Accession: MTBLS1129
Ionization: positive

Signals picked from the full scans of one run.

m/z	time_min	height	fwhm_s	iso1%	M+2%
165.045	3.89	7.0e3	10	-	-
535.839	3.89	6.6e3	2	-	-
218.151	3.89	6.2e3	7	-	-
126.995	3.89	5.8e3	2	-	-
542.832	3.89	5.5e3	2	-	-
540.596	3.89	5.2e3	2	-	-
541.083	3.89	2.0e4	2	74	-
539.846	3.89	1.8e4	2	73	-
713.784	3.89	1.6e4	2	118	-
535.592	3.89	6.9e3	2	72	-
552.844	3.90	6.7e3	2	-	-
551.605	3.90	6.1e3	2	-	-
551.103	3.90	2.4e4	2	-	-
552.341	3.90	2.4e4	2	-	-
552.093	3.90	2.3e4	2	67	-
550.853	3.90	2.2e4	2	68	-
728.460	3.90	1.6e4	2	102	-
553.583	3.90	1.2e4	2	-	-
730.107	3.90	1.1e4	2	117	-
546.846	3.90	8.2e3	2	-	-
547.833	3.90	7.2e3	2	57	-
546.597	3.90	7.0e3	2	-	-
548.083	3.90	6.0e3	2	-	-
562.115	3.91	2.5e4	2	-	-
399.770	3.91	9.4e3	21	-	-
557.605	3.91	7.8e3	2	61	-
553.840	3.91	7.3e3	2	-	-
563.347	3.91	3.0e4	2	-	-
562.108	3.91	2.6e4	2	-	-
563.096	3.91	2.6e4	2	66	-
561.860	3.91	2.3e4	2	75	-
564.337	3.91	1.5e4	3	-	-
564.589	3.91	1.5e4	2	-	-
743.132	3.91	1.4e4	2	124	-
744.782	3.91	1.1e4	2	113	-
809.595	3.91	1.0e4	2	40	-
809.995	3.91	1.0e4	2	-	-
557.852	3.91	1.0e4	2	-	-
563.844	3.91	8.0e3	2	-	-
158.961	3.91	7.7e3	85	-	-
558.835	3.91	6.9e3	2	-	-
810.200	3.91	5.5e3	2	-	-
568.858	3.92	9.3e3	2	-	-
809.795	3.92	8.5e3	2	-	-
574.357	3.93	3.8e4	2	-	-
573.115	3.93	3.2e4	3	-	-
574.103	3.93	2.9e4	2	76	-
572.868	3.93	2.8e4	2	73	-
575.595	3.93	1.8e4	3	-	-
757.812	3.93	1.5e4	2	118	-
573.621	3.93	1.0e4	2	-	-
272.933	3.93	1.0e4	13	-	-
574.858	3.93	9.9e3	2	-	-
784.581	3.93	8.3e3	19	-	-
568.607	3.93	7.8e3	2	-	-
569.845	3.93	7.0e3	2	-	-
575.348	3.93	1.7e4	2	-	-
255.945	3.93	1.2e4	5	-	-
759.460	3.93	1.1e4	2	109	-
576.585	3.93	5.8e3	2	-	-
581.354	3.93	5.5e3	2	-	-
585.364	3.94	4.1e4	2	-	-
584.122	3.94	3.7e4	2	-	-
585.107	3.94	3.4e4	2	74	-
583.871	3.94	3.1e4	2	85	-
586.603	3.94	1.8e4	2	-	-
772.481	3.94	1.5e4	2	133	-
585.860	3.94	1.1e4	2	-	-
584.621	3.94	1.1e4	2	-	-
579.617	3.94	9.2e3	1	71	-
773.489	3.94	6.1e3	2	-	-
586.356	3.94	1.6e4	3	-	-
774.133	3.94	1.2e4	2	93	-
581.105	3.94	8.1e3	2	-	-
776.117	3.94	5.8e3	2	-	-
785.594	3.94	5.5e3	3	-	-
587.842	3.94	5.5e3	2	-	-
596.367	3.95	4.5e4	2	-	-
595.128	3.95	4.2e4	2	-	-
596.117	3.95	3.6e4	2	78	-
594.879	3.95	3.3e4	2	82	-
787.156	3.95	1.5e4	2	121	-
596.871	3.95	1.4e4	2	-	-
597.861	3.95	1.4e4	2	-	-
788.808	3.95	1.3e4	2	108	-
595.631	3.95	1.2e4	2	-	-
590.870	3.95	1.1e4	2	-	-
592.106	3.95	7.1e3	2	-	-
598.848	3.95	6.6e3	2	-	-
598.597	3.95	6.5e3	2	63	-
582.357	3.95	5.6e3	2	-	-
592.360	3.95	5.4e3	1	-	-
288.218	3.95	1.7e4	2	-	-
601.624	3.95	9.7e3	2	80	-
590.619	3.95	8.8e3	2	69	-
606.136	3.96	5.0e4	2	-	-
607.376	3.96	5.0e4	2	36	-
605.884	3.96	4.2e4	2	89	-
607.122	3.96	4.1e4	2	82	-
608.617	3.96	2.1e4	3	-	-
